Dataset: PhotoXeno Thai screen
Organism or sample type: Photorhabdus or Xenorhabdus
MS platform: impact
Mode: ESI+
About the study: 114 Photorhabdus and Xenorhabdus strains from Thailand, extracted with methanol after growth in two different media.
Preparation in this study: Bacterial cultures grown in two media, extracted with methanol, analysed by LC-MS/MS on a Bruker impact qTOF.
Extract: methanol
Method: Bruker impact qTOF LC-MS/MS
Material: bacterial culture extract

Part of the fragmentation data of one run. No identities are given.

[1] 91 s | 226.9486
97.0193 3
99.0533 8
107.0495 5
108.9829 14
112.0723 11
121.0855 14
122.0612 6
131.9999 11
138.0540 4
139.0601 8
157.0824 5
158.9632 100
170.1104 6
173.1351 10
185.1034 9
185.1217 8
198.1253 9
211.0941 5
223.2173 5
225.2000 8

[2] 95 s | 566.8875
156.0030 27
158.9639 45
171.0010 3
175.0335 9
177.9848 13
223.9885 8
226.9519 100
227.9557 4
229.1185 3
245.9718 7
273.1199 7
291.9777 17
292.9773 4
294.9398 6
313.9609 6
362.9279 8
480.3008 3

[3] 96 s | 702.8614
156.0033 21
158.9644 74
175.0344 61
223.9919 14
226.9527 100
227.0103 12
227.0772 10
232.9075 10
236.0332 27
245.9749 28
249.0596 12
273.1175 21
291.9792 55
292.9845 16
311.0057 10
311.0814 10
313.9585 15
359.9663 19
361.0736 10
362.9282 46
381.9492 24
387.9355 10
430.9128 37
449.9399 18
475.9843 10
495.9328 16
517.9258 10
600.2294 11

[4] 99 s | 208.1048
98.0574 7
107.0473 9
108.0687 6
109.0513 5
115.0517 15
117.0559 6
118.0643 25
119.0714 6
120.0831 6
121.0270 100
121.9683 5
122.0595 7
130.0643 5
132.0788 6
138.0540 38
138.1281 9
143.0722 6
144.0807 12
146.0596 12
147.0907 9
149.1058 6
154.0753 8
161.1080 8
163.0852 4
165.1024 5
173.0709 8
179.1176 4
183.1477 6

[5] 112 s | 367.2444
95.0599 17
104.0516 18
112.0853 21
113.0700 20
115.0850 16
118.0636 34
122.0616 17
126.1008 64
129.1023 20
130.0643 31
131.0495 17
134.0262 16
135.0903 20
138.0665 16
144.0771 17
146.0601 24
164.0709 39
176.9894 19
188.0695 31
230.1645 20
283.2210 21
284.2050 24
286.2044 93
286.7088 28
301.2369 18
332.1115 17
365.1072 22
367.2464 100

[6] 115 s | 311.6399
102.0537 45
104.0527 49
107.0476 89
109.0745 49
117.0686 43
119.9326 100
120.0795 68
126.1016 38
129.0683 47
129.1010 56
130.0648 67
134.9551 58
140.0822 61
141.9728 41
144.0658 45
144.0789 57
146.0612 55
146.0798 39
151.0377 73
158.9792 38
163.1089 45
175.9589 90
176.9898 41
182.1103 37
208.0965 57
214.1414 46
236.9918 39
308.1899 38

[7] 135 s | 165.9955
102.9660 4
103.0527 10
105.0688 8
106.0482 3
106.0644 5
107.0593 18
108.0671 25
120.0666 4
120.0805 3
120.1227 3
121.0752 100
122.0818 34
127.9621 3
134.9765 4
149.0706 14

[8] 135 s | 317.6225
95.0477 24
105.0684 22
112.0870 23
113.0687 25
115.0850 22
120.0438 21
120.0788 24
129.1021 27
135.0245 32
138.0643 29
142.0642 33
147.0279 23
150.0982 22
153.1066 22
158.0031 23
168.0110 23
172.0755 22
174.0553 27
182.0956 27
186.9311 21
187.0869 48
195.1232 27
196.0743 21
198.0562 40
213.1032 45
214.1050 23
229.9862 100
244.1654 22

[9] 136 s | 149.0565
95.0505 6
100.9900 6
102.0458 18
102.9650 4
103.0533 100
103.1281 4
104.0562 10
104.0687 3
106.0645 3
107.0481 23
110.0340 6
116.0620 4
118.0633 5
121.0758 4
131.0486 19
140.9749 3
147.0950 3

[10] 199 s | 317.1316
95.0605 39
96.0424 32
97.0741 36
98.0594 43
104.0526 54
105.0318 38
105.0541 32
105.0684 39
108.0426 33
108.0801 86
110.0698 45
112.0881 70
113.0690 45
120.0808 40
126.1029 45
127.0843 42
133.0311 51
146.0603 39
155.1173 34
162.9741 82
183.1144 45
231.1116 34
234.1071 88
243.1489 44
250.1547 40
256.2122 70
261.1313 33
315.1395 100

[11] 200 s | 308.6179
96.0803 35
98.0577 52
103.0528 39
104.0517 91
108.0436 60
110.0707 42
112.0865 38
117.0687 35
120.0817 31
126.1013 100
128.0627 46
129.1005 35
130.0637 33
133.0309 74
136.9743 49
138.0641 95
144.1134 57
146.0304 34
158.0269 36
158.0959 94
159.0570 35
159.1006 40
212.0380 67
214.0879 32
229.0652 46
232.1144 38
260.1234 45
290.1634 36

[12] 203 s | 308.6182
95.0591 30
103.0200 28
104.0520 73
109.0753 44
110.0703 21
112.0866 42
115.0857 51
120.0497 21
120.0792 26
125.0731 24
126.1031 99
128.0710 31
129.0685 25
129.1021 41
133.0319 39
136.9750 40
138.0659 98
144.1128 100
150.0591 57
156.0766 23
188.1505 22
212.0380 51
228.1159 27
229.0641 37
237.1192 70
273.1383 34
290.1646 63
291.1491 24

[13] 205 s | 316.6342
104.0526 74
107.0491 39
116.0705 34
120.0829 33
126.1023 43
129.0705 33
129.0997 43
133.0321 36
150.0572 33
157.0451 42
159.0649 41
162.9732 39
164.1160 42
173.0918 79
180.9837 39
186.1111 42
192.0979 38
194.0517 36
215.0980 43
234.1068 100
240.1403 48
243.1495 65
256.0894 35
259.1107 33
265.1689 44
268.1431 60
299.1386 42
311.1415 36

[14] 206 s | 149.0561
100.0052 6
101.0129 4
101.9985 4
103.0535 100
104.0595 4
105.0419 18
105.0690 8
106.0294 5
106.0659 5
107.0464 9
107.0648 5
110.0813 5
115.9202 4
116.0559 6
117.0552 6
117.0698 4
117.9717 6
119.0014 7
121.0232 4
121.0994 8
122.0725 4
123.0954 5
128.0628 4
131.0086 7
131.0480 17
132.0520 6
147.0410 5
147.0921 12

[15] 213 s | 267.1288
95.0844 11
97.9677 14
100.0742 8
103.0530 49
104.0506 24
105.0310 10
107.0486 93
110.0705 18
112.0352 18
112.0788 8
115.0548 9
117.0587 10
120.0804 32
122.0599 9
124.0392 8
125.0712 11
126.1009 24
128.0617 8
131.0485 60
134.0264 100
136.0740 9
138.0655 18
149.0650 9
152.0710 15
158.9592 9
164.1155 12
195.1111 10
196.0963 21

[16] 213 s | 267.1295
100.0752 12
103.0529 15
104.0544 8
105.0717 9
107.0477 49
110.0711 14
112.0877 8
115.0561 8
120.0796 30
121.0261 8
126.1026 10
129.0683 18
131.0484 57
132.0504 7
134.0260 100
134.0965 8
135.0244 9
137.0768 8
138.0665 13
146.0975 8
152.0695 15
163.0875 8
172.0753 7
182.1177 9
184.0853 8
191.0849 9
196.0943 16
267.1301 25

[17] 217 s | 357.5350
95.0595 42
97.0763 37
104.0519 78
110.0706 100
112.0854 40
114.0535 41
116.0697 45
117.0684 38
120.0798 87
121.0294 33
129.1035 34
132.0807 43
133.0300 39
134.9555 35
136.0763 81
138.0650 86
144.0714 38
147.1168 36
150.0904 38
158.0939 36
175.1207 53
192.0924 48
198.0439 61
201.1255 35
213.1245 36
215.0852 40
220.0877 52
221.0925 43

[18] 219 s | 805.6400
110.0588 17
126.0544 7
128.0708 6
138.0538 17
152.0702 25
168.0657 12
170.0810 47
171.0839 4
188.0920 100
189.0957 9
204.0873 12
218.0652 12
236.0783 5
387.1401 4
405.1509 13
421.1456 20
423.1617 6
592.2338 8
608.2296 27
608.2768 3
609.2364 8
805.6376 4

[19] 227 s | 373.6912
100.0751 8
104.0517 28
107.0476 8
110.0702 22
112.0844 11
113.0339 21
115.0849 17
120.0788 9
129.0682 47
129.1016 27
130.0488 46
131.0448 42
134.9561 8
136.0754 10
145.0620 12
147.0244 24
148.0285 8
157.0663 19
162.0222 14
173.0411 10
175.0757 41
177.0332 100
179.0466 8
198.0898 13
199.1073 12
232.0783 14
294.1302 10
308.1723 9

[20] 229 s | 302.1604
95.0593 5
99.0538 5
103.0528 12
104.0528 5
110.0709 12
112.0846 8
115.0546 6
116.0702 8
117.0680 5
120.0797 100
121.0833 8
126.1028 5
128.0618 13
129.0691 12
129.1012 31
130.0677 5
131.0824 6
138.0647 4
144.1116 5
155.0606 4
156.0764 11
157.0647 13
184.1072 4
185.0919 4
209.0903 5
226.1189 4
228.1260 5
235.1211 5

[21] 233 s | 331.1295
95.0588 15
96.0805 7
103.0523 9
104.0518 12
105.0687 8
107.0491 11
108.0521 8
110.0708 9
112.0855 14
115.0532 14
120.0803 33
126.1006 18
128.0668 9
128.1072 7
129.0697 98
130.0715 18
133.0651 23
134.0261 16
138.0655 13
154.0958 7
157.0652 10
164.0936 100
165.0967 23
167.0583 11
231.0658 8
236.1398 10
328.2087 7
331.1310 9

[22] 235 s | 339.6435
95.0596 12
96.0801 10
104.0516 55
108.0799 38
110.0952 10
112.0864 21
113.0694 12
120.0803 11
126.1012 7
129.1020 10
133.0305 20
133.0946 9
136.0751 29
138.0652 30
150.0574 13
153.1020 25
175.1200 8
195.1194 6
198.1166 7
201.0959 6
206.0445 6
210.1055 8
211.1008 10
221.1186 14
234.1079 100
235.1071 16
255.1185 13
293.1627 7

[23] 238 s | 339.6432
104.0514 28
108.0805 6
112.0853 5
120.0802 3
133.0312 5
136.0746 6
138.0648 9
140.0814 3
150.0574 6
153.1020 6
189.1060 6
195.1222 3
198.1128 5
211.1020 6
214.0902 4
221.1174 12
234.1076 100
235.1066 10
241.1297 3
255.1192 21
256.1202 4
258.1096 14
277.1222 29
279.1287 3
285.1360 4
294.1820 3
301.1226 21
334.1976 4

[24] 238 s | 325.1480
95.0597 9
104.0516 38
107.0491 5
120.0797 5
122.0961 5
126.1025 14
133.0317 12
136.0752 5
138.0656 8
150.0587 7
150.0907 15
162.1131 7
167.1181 5
169.0956 5
183.1234 11
192.1298 6
204.1234 6
205.1196 18
207.1248 7
209.1386 7
226.1666 22
228.1261 100
229.1238 13
249.1372 26
252.1287 7
271.1406 28
293.1711 5
295.1418 12

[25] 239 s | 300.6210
104.0509 20
107.0474 100
108.0507 13
110.0701 31
112.0869 15
116.0701 13
120.0798 40
126.1010 18
128.0809 14
128.1056 17
129.0699 13
129.0999 13
131.0490 23
133.0323 13
134.9563 13
149.0574 20
156.0766 24
157.0639 27
162.0572 15
162.0908 16
173.0595 28
173.1284 53
201.0543 50
225.0576 15
233.1299 16
252.1363 13
253.1676 20
255.1107 13

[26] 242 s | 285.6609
104.0514 22
107.0483 57
110.0703 17
112.0847 26
116.0711 14
120.0801 48
121.0751 13
129.1027 16
130.0494 13
134.9769 12
136.0431 13
138.0642 16
155.0830 18
156.0757 18
174.0867 21
193.0982 17
195.1114 14
204.0881 13
205.0982 15
211.1419 27
215.0968 18
216.1021 18
220.0895 18
221.0927 100
222.0963 18
227.1523 13
253.1689 13
269.1290 21

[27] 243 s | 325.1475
104.0517 62
107.0486 9
112.0879 10
124.1106 13
126.1014 19
129.0695 9
129.1015 12
133.0311 14
138.0661 12
150.0572 12
150.0913 21
183.1238 24
191.0831 11
192.1296 15
194.0928 10
205.1200 25
209.1389 10
225.1347 10
226.1665 22
228.1255 100
229.1229 19
242.1234 25
245.1838 15
249.1370 39
252.1275 11
266.0886 16
271.1412 45
295.1440 10

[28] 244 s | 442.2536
100.0734 4
104.0528 4
116.0701 4
120.0799 6
129.1015 7
131.1284 6
133.0606 12
157.0634 4
183.1504 4
204.9848 4
211.1431 5
213.0876 3
227.1373 11
263.1435 4
266.1250 4
305.6896 4
319.6833 4
320.1882 5
377.2015 9
377.6943 6
378.2063 3
385.7121 100
386.2131 47
386.7149 12
387.2209 3
421.7491 4
442.2554 61

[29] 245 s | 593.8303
127.0853 13
128.0694 11
129.1023 21
133.0603 10
134.0260 22
155.0812 29
157.0644 31
157.1320 10
169.1341 46
179.0484 17
197.1285 51
199.1427 22
213.1235 26
226.1561 14
227.1381 65
228.1420 11
247.1284 25
284.1610 13
298.1775 34
299.1793 10
344.1818 100
554.3248 18
554.8080 12
563.3226 43
563.8262 35
585.3187 100
585.8199 31
586.3235 13

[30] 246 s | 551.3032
116.0667 17
120.0781 29
136.0741 20
144.0628 24
156.0990 20
157.0635 26
169.0979 41
175.1180 24
188.0945 25
199.1093 18
199.1450 22
200.0923 23
204.1222 20
209.0900 18
211.1455 22
227.1394 41
233.1665 25
265.1590 21
281.1471 18
298.1750 33
309.1403 20
319.7015 18
374.1338 100
375.1302 28
375.1889 20
376.2328 18
472.2099 21
546.2785 19

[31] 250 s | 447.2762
102.0539 6
104.0518 6
120.0804 12
129.1019 9
134.0259 5
148.0598 7
157.0645 9
169.1335 26
197.1301 21
201.1233 87
202.1272 9
226.1555 19
227.1368 5
229.1174 13
244.1651 24
245.1685 6
266.1292 7
279.1725 14
290.0740 6
333.2218 100
333.7231 26
334.2244 8
337.2177 6
339.6537 6
365.2295 10
371.1776 15
407.1739 8
447.2786 23

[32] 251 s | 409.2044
110.0602 7
112.0872 6
120.0803 14
126.1024 8
128.1049 9
129.1012 14
130.0853 6
132.1007 14
138.0562 7
157.0667 6
164.1078 23
196.1319 8
210.1126 7
212.1278 9
221.1285 7
230.1386 22
267.1323 19
268.1376 6
320.1584 6
323.1965 47
324.2006 9
338.1688 68
339.1713 15
353.2075 8
371.2181 8
389.2283 7
407.1877 7
409.2056 100

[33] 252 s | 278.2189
100.0749 7
114.0907 100
115.0946 7
120.0800 52
121.0829 4
131.1288 7
142.0863 52
143.0900 4
171.1498 4
185.1647 32
188.1760 6
192.0934 4
213.1626 29
214.1652 4
220.0883 11
230.1977 62
231.2016 7

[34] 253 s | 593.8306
133.0595 5
199.1442 7
227.1388 29
228.1425 5
298.1764 12
436.7342 3
472.2538 4
554.3189 4
554.8122 5
563.3231 38
563.8248 23
564.3257 9
576.8073 3
585.3182 100
585.8200 56
586.3221 18
586.8215 6
593.8316 34

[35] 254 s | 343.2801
95.0855 40
98.0585 46
104.0525 57
107.0497 52
110.0701 48
114.0542 45
116.0698 73
120.0803 71
126.1023 71
128.1053 87
129.0684 100
129.1008 69
130.0624 40
132.1017 65
133.0307 42
133.0636 48
134.9545 48
138.0668 55
143.1168 57
144.1132 58
148.0760 39
157.0650 71
173.0410 43
174.1151 43
181.0997 41
189.1340 68
201.0544 58
343.2815 63

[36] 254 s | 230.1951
96.0509 16
97.0725 22
98.0585 26
98.9750 36
100.0382 54
100.9310 20
101.0221 100
103.0522 27
114.1007 26
116.9648 19
117.0659 33
120.0817 24
125.0704 27
128.0619 99
129.0686 45
131.0697 19
132.0709 20
134.9767 20
143.0337 23
143.0622 22
145.1428 22
157.0648 44
170.0844 19
173.0416 83
174.0481 19
181.0954 20
189.1310 20
214.1106 18

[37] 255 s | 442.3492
96.0426 10
98.0958 11
112.0867 9
120.0799 15
128.1066 14
129.1016 15
131.0494 9
157.0971 9
164.1069 56
165.1102 12
173.0920 33
194.1179 15
196.1346 13
212.1291 27
230.1383 100
231.1411 11
244.0975 19
254.1016 25
279.1702 12
292.1216 13
357.1808 85
358.1831 20
379.2461 17
387.1899 22
405.2024 56
406.2050 16
423.2142 24
442.3503 9

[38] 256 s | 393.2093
98.0592 9
104.0515 22
107.0486 13
110.0694 13
112.0857 14
115.0848 14
116.0707 11
120.0798 13
126.1022 14
128.1071 11
129.0676 15
129.1019 24
130.0639 10
131.0483 12
133.0327 9
134.0261 9
136.0766 15
138.0670 10
149.0234 20
151.0404 12
157.0647 15
159.0885 9
195.1477 8
224.1255 9
227.0948 8
278.2201 14
286.2092 12
393.2097 100

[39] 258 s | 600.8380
199.1442 4
227.1392 21
298.1766 13
561.3259 4
561.8219 5
570.3312 42
570.8328 24
571.3339 8
592.3260 100
592.8275 58
593.3286 21
593.8301 5
600.8391 41

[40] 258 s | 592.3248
134.0274 9
143.1151 7
185.1628 12
199.1068 9
199.1451 11
213.1596 7
227.1392 33
270.1447 11
298.1773 25
299.1813 9
343.1299 7
369.2132 12
387.2404 14
387.7439 9
479.2681 7
554.8091 8
563.3248 46
563.8235 19
564.3298 10
564.8331 7
570.3331 10
575.2850 9
585.3209 100
585.8215 75
586.3226 15
588.3152 11
590.3315 7
592.3285 10

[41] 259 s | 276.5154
96.0796 6
112.0864 8
114.0905 100
115.0882 7
117.0687 5
120.0796 13
126.1026 11
130.0648 12
132.0800 5
142.0862 59
143.0895 5
159.0915 27
170.0612 5
185.1653 17
188.0710 28
192.0939 8
195.1492 5
205.1001 13
212.1490 7
213.1617 28
220.0885 48
230.1975 31
231.1989 5
235.1129 10
241.8306 9
242.1629 6
253.1658 7
256.1759 5

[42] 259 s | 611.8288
133.0599 8
227.1393 27
241.1541 11
298.1766 9
578.3318 8
581.3204 9
581.8158 37
582.3196 20
582.8182 8
584.3321 19
584.8384 9
585.3378 16
585.8354 8
590.3284 24
590.8255 8
600.3250 22
600.8297 8
601.3290 5
603.3165 100
603.8196 66
604.3174 24
605.8297 6
606.3318 20
606.8316 18
607.3327 33
607.8296 18
608.8347 12
611.8339 22

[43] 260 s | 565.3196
133.0608 5
199.1436 7
227.1394 17
298.1747 9
512.7991 4
525.8077 6
526.3052 5
526.8049 4
534.8133 47
535.3156 23
535.8167 8
547.8011 4
556.8085 100
557.3104 55
557.8099 22
558.3129 5
565.3214 31

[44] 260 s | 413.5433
104.0520 7
129.1024 9
133.0311 7
157.0648 10
159.0915 7
214.1192 8
229.1547 10
260.1075 8
266.1270 7
286.7070 9
312.7201 10
325.7184 11
379.2463 100
379.7474 46
380.2487 14
387.2463 9
387.8634 8
393.8690 9
394.2023 9
397.2474 16
399.2110 7
405.7592 81
406.2602 45
406.7606 8
407.8709 45
408.2050 20
410.1693 7
411.2241 9

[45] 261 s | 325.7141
98.0585 4
101.1071 3
104.0518 8
116.0696 19
120.0796 4
129.1016 100
130.1047 7
169.1341 21
197.1291 6
226.1552 43
227.1586 7
244.1651 8

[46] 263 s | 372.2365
112.0862 2
115.0857 1
126.1022 3
159.0919 6
188.0708 7
205.0969 3
221.1584 1
230.1652 3
239.1867 1
253.1665 1
256.2130 2
279.1984 32
279.6999 8
280.2008 1
284.2086 1
301.2352 1
342.7134 2
355.2126 1
363.7244 2
372.2381 100

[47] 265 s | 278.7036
104.0506 4
105.0327 3
105.0688 4
112.0871 4
114.0907 10
115.0538 6
115.0863 4
120.0807 7
126.1017 4
130.0644 8
133.0315 11
157.0650 5
188.0704 5
190.0794 3
191.0852 8
192.0938 34
193.0983 5
202.0782 6
203.0852 15
204.0937 5
205.1004 17
219.0797 8
220.0886 100
221.0925 19
235.1116 19
236.1137 6
263.1101 3

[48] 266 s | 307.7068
110.0591 11
111.0797 21
116.0689 8
119.0641 7
120.0809 10
126.1015 7
130.0486 6
130.0663 7
131.0485 100
132.0520 12
136.9723 12
144.0097 6
146.0598 6
157.0972 6
158.0929 20
159.0923 8
162.0220 12
175.1186 16
188.0712 9
202.1219 19
244.1441 10
245.1281 9
246.1138 10
261.1699 11
288.1346 12
304.1146 19
305.1606 58
306.1652 9

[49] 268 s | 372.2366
112.0863 2
115.0857 1
126.1019 3
159.0918 5
188.0706 7
205.0972 2
223.1577 3
225.1713 2
239.1503 1
242.1977 1
256.1955 1
270.1930 2
279.1983 31
279.6996 8
280.2003 1
287.2198 1
342.7141 2
355.2116 1
363.7256 1
372.2382 100

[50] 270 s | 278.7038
103.0533 4
105.0330 5
112.0861 6
115.0532 8
115.0860 4
120.0794 5
126.1010 6
129.0701 4
129.1014 5
130.0635 5
131.0490 11
134.0262 7
138.0663 4
157.0658 7
159.0916 5
188.0708 6
191.0864 5
192.0935 28
193.0967 7
202.0786 5
203.0867 11
204.0929 5
205.1010 19
220.0889 100
221.0918 17
231.0812 4
235.1129 18
278.7039 5

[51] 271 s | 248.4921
97.0748 7
112.0862 33
114.1012 7
115.0858 32
118.0644 12
126.1023 53
130.0647 95
130.0972 8
131.0686 12
132.0804 20
140.0816 6
142.0646 12
144.0804 12
146.0600 32
159.0920 68
160.0947 7
167.0069 7
170.0605 40
183.1488 9
188.0712 100
189.0738 12
205.0972 10
214.1524 36
225.1714 19
233.1594 89
233.8289 9
239.1508 11
242.1981 19
